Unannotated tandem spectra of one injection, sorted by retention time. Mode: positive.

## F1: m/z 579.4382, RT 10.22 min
big peaks (20-100%): 325.202, 579.437. mid-size peaks (5-20%): 323.186, 326.207, 577.434. small peaks (0-5%): 105.038, 107.054, 133.072, 159.092, 267.195, 321.172, 327.216.

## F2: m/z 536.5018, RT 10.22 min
big peaks (20-100%): 262.237, 263.240. mid-size peaks (5-20%): 250.237, 280.249.

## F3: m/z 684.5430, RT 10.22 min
big peaks (20-100%): 207.045, 225.057, 264.104, 429.257, 558.490, 625.477, 681.502, 682.608. mid-size peaks (5-20%): 109.069, 161.035, 179.047, 197.063, 226.060, 243.069, 282.121, 355.212, 367.212, 369.228, 427.237, 430.238, 430.261, 559.484, 613.473, 614.483, 623.461, 626.481, 627.482, 682.536.

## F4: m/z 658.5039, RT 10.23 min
big peaks (20-100%): 225.057, 549.338, 601.444, 658.504. mid-size peaks (5-20%): 179.047, 207.045, 226.060, 377.184, 434.246, 489.316, 546.374, 547.380, 602.447, 656.487. small peaks (0-5%): 161.034, 189.032, 197.060, 243.070, 437.213, 490.317, 550.341, 655.486.

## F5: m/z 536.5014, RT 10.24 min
big peaks (20-100%): 262.237. mid-size peaks (5-20%): 250.236, 263.240, 280.249.

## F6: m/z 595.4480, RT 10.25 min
big peaks (20-100%): 309.206, 310.210, 579.438, 595.446. mid-size peaks (5-20%): 285.166, 308.202, 341.198, 499.372, 580.440, 592.671, 593.456. small peaks (0-5%): 227.122, 283.154, 342.203, 343.212, 500.371.

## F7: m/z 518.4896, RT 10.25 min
big peaks (20-100%): 262.236. mid-size peaks (5-20%): 119.056, 133.074, 263.242, 264.246, 280.249, 281.257, 515.347, 516.350, 516.445. small peaks (0-5%): 199.127.

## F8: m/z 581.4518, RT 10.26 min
big peaks (20-100%): 579.438, 581.453. mid-size peaks (5-20%): 323.187, 325.201, 327.217. small peaks (0-5%): 107.052, 147.091, 301.204, 321.170, 322.173, 324.188, 328.222, 355.212, 578.427.

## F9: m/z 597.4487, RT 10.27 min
big peaks (20-100%): 579.438, 595.445, 597.448. mid-size peaks (5-20%): 271.153, 309.206, 310.212, 341.199, 580.441. small peaks (0-5%): 131.017, 147.090, 159.053, 213.105, 216.094, 227.122, 283.152, 285.168, 311.184, 323.187, 324.194, 325.202, 342.199, 343.209, 427.316, 429.329, 430.327, 499.370, 539.435, 581.444.

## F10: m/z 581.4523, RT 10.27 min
big peaks (20-100%): 579.437, 581.454. mid-size peaks (5-20%): 323.186, 325.202, 327.219, 578.428. small peaks (0-5%): 107.052, 135.089, 301.204, 324.191, 326.204, 355.214.

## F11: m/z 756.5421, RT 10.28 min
big peaks (20-100%): 756.541. mid-size peaks (5-20%): 320.138, 696.518, 753.547. small peaks (0-5%): 161.107, 184.052, 246.131, 256.119, 274.130, 275.136, 292.140, 302.126, 317.157, 321.139, 361.263, 383.358, 447.286, 501.311, 532.292, 561.431, 584.391, 585.392, 644.413, 645.421, 697.520, 698.527, 752.531, 754.554.

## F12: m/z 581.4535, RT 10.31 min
big peaks (20-100%): 579.438, 581.452. mid-size peaks (5-20%): 325.203, 327.220. small peaks (0-5%): 93.035, 107.053, 119.055, 121.073, 133.074, 135.090, 145.075, 147.090, 159.094, 163.086, 173.109, 199.126, 267.191, 269.210, 301.204, 323.187, 324.189, 326.206, 328.219, 578.437.

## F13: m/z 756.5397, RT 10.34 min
big peaks (20-100%): 756.536. mid-size peaks (5-20%): 383.363, 754.568. small peaks (0-5%): 147.091, 149.106, 184.049, 311.260, 320.135, 321.142, 331.182, 335.172, 347.209, 361.265, 362.270, 375.239, 409.376, 449.312, 471.325, 472.339, 581.452, 586.455, 587.455, 688.485, 689.505, 752.532, 753.538, 753.596, 754.646.

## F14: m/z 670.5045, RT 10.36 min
big peaks (20-100%): 558.375, 670.502. mid-size peaks (5-20%): 446.248, 559.381. small peaks (0-5%): 135.089, 147.985, 259.116, 334.117, 355.218, 428.229, 447.245, 542.488, 543.483, 560.379, 560.498, 561.496, 582.451, 607.465, 609.492, 611.455, 667.501, 668.499, 668.550.

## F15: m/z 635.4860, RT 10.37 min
big peaks (20-100%): 581.451, 635.488. mid-size peaks (5-20%): 295.173, 327.216, 353.217, 381.198, 575.429, 576.433, 577.448, 579.430, 582.450, 632.465, 633.146, 633.445. small peaks (0-5%): 84.993, 143.055, 147.091, 151.122, 159.095, 169.081, 177.141, 199.131, 200.136, 252.104, 301.204, 328.218, 355.220, 381.166.

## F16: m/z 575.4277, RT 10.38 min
big peaks (20-100%): 463.297, 575.427. mid-size peaks (5-20%): 464.301. small peaks (0-5%): 191.008, 351.168, 352.171, 465.303, 572.509, 573.391, 573.446.

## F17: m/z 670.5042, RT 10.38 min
big peaks (20-100%): 558.375, 670.503. mid-size peaks (5-20%): 446.247, 559.380, 667.518. small peaks (0-5%): 109.071, 161.107, 175.127, 226.162, 334.122, 355.176, 355.210, 383.361, 416.247, 417.300, 428.231, 447.249, 543.494, 560.384, 560.497, 563.355, 608.465, 609.485, 611.464, 612.476, 668.518.

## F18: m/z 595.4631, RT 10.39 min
big peaks (20-100%): 283.153, 310.215, 325.203, 326.207, 339.218, 341.201, 579.434, 592.677, 593.455, 593.677. mid-size peaks (5-20%): 107.052, 119.056, 159.092, 173.110, 175.090, 197.109, 213.145, 225.141, 307.192, 309.208, 310.300, 323.185, 342.208, 343.208, 356.376, 539.403, 539.446, 580.439.

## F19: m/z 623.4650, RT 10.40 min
big peaks (20-100%): 540.004, 563.440, 623.465. mid-size peaks (5-20%): 393.960, 455.982, 475.990, 477.985, 558.013, 564.445. small peaks (0-5%): 84.993, 99.011, 173.110, 269.921, 289.931, 290.917, 331.942, 339.183, 351.945, 353.948, 367.217, 373.956, 413.973, 415.966, 457.977, 478.986, 541.003, 565.448, 621.467.

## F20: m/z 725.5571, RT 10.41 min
big peaks (20-100%): 469.309, 725.556. mid-size peaks (5-20%): 470.312. small peaks (0-5%): 593.511, 666.544, 667.547, 685.435, 686.451, 722.552, 723.559.

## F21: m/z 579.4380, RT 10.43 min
big peaks (20-100%): 325.201, 577.423, 579.438. mid-size peaks (5-20%): 159.092, 323.185, 576.432. small peaks (0-5%): 93.036, 109.069, 143.058, 173.111, 197.116, 211.130, 267.193, 303.219, 321.167, 321.229, 322.176, 324.194, 326.209, 327.177, 327.220, 464.299.

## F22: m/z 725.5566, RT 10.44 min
big peaks (20-100%): 469.310, 725.557. mid-size peaks (5-20%): 470.314, 666.541, 722.553, 723.558. small peaks (0-5%): 104.076, 337.259, 347.207, 471.317, 593.510, 594.515, 667.548, 685.439.

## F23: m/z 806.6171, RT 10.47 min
big peaks (20-100%): 806.616. small peaks (0-5%): 803.611, 804.622.

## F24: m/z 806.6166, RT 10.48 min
big peaks (20-100%): 806.616. small peaks (0-5%): 496.315, 803.622, 804.624.

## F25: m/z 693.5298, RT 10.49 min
big peaks (20-100%): 693.530. small peaks (0-5%): 411.264, 412.267, 651.488.

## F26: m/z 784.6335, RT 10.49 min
big peaks (20-100%): 276.254, 277.257, 586.555. mid-size peaks (5-20%): 259.227, 294.267, 328.309, 406.357, 424.372, 587.556, 588.568, 604.566, 605.570, 766.619. small peaks (0-5%): 247.229, 260.232, 329.313, 589.571.

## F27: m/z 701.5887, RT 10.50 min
big peaks (20-100%): 97.067, 147.089, 255.195, 355.215, 356.218, 639.497, 640.500, 699.519. mid-size peaks (5-20%): 83.048, 95.053, 121.071, 145.074, 149.106, 159.093, 161.105, 163.121, 173.108, 187.123, 201.143, 203.160, 215.158, 257.210, 311.258, 319.177, 409.376, 410.380, 641.508, 698.508.

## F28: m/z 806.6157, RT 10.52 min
big peaks (20-100%): 806.616. small peaks (0-5%): 104.074, 109.066, 210.169, 255.194, 496.326, 803.211, 803.621, 804.559, 804.605.

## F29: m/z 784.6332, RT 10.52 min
big peaks (20-100%): 276.254, 277.257, 586.550, 604.564. mid-size peaks (5-20%): 259.227, 278.259, 294.262, 328.309, 329.316, 375.244, 377.251, 424.373, 425.373, 574.556, 587.556, 588.562, 605.569, 766.624, 781.564, 782.582, 784.630. small peaks (0-5%): 121.071, 161.107, 260.234, 264.254, 394.359, 405.255.

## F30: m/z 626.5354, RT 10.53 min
big peaks (20-100%): 99.011, 367.213, 623.034, 623.466, 624.032, 624.467, 626.539. mid-size peaks (5-20%): 84.994, 297.195, 309.204, 311.207, 327.217, 341.199, 343.209, 368.221, 369.231, 541.003, 542.005, 560.494, 563.442, 564.448, 565.457, 566.461, 567.462, 624.516. small peaks (0-5%): 147.090, 158.092, 195.150.

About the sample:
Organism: Sarcophyton trocheliophorum
Mass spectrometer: maXis
Sample: method: C18 reverse phase, ESI positive, maXis; latitude and longitude as deposited: 7.08 N, 134.26 E; material: soft coral crude extract; extract: dichloromethane-methanol (1:1); setting: Turtle Cove
Project: Sarcophyton coral samples from Palau
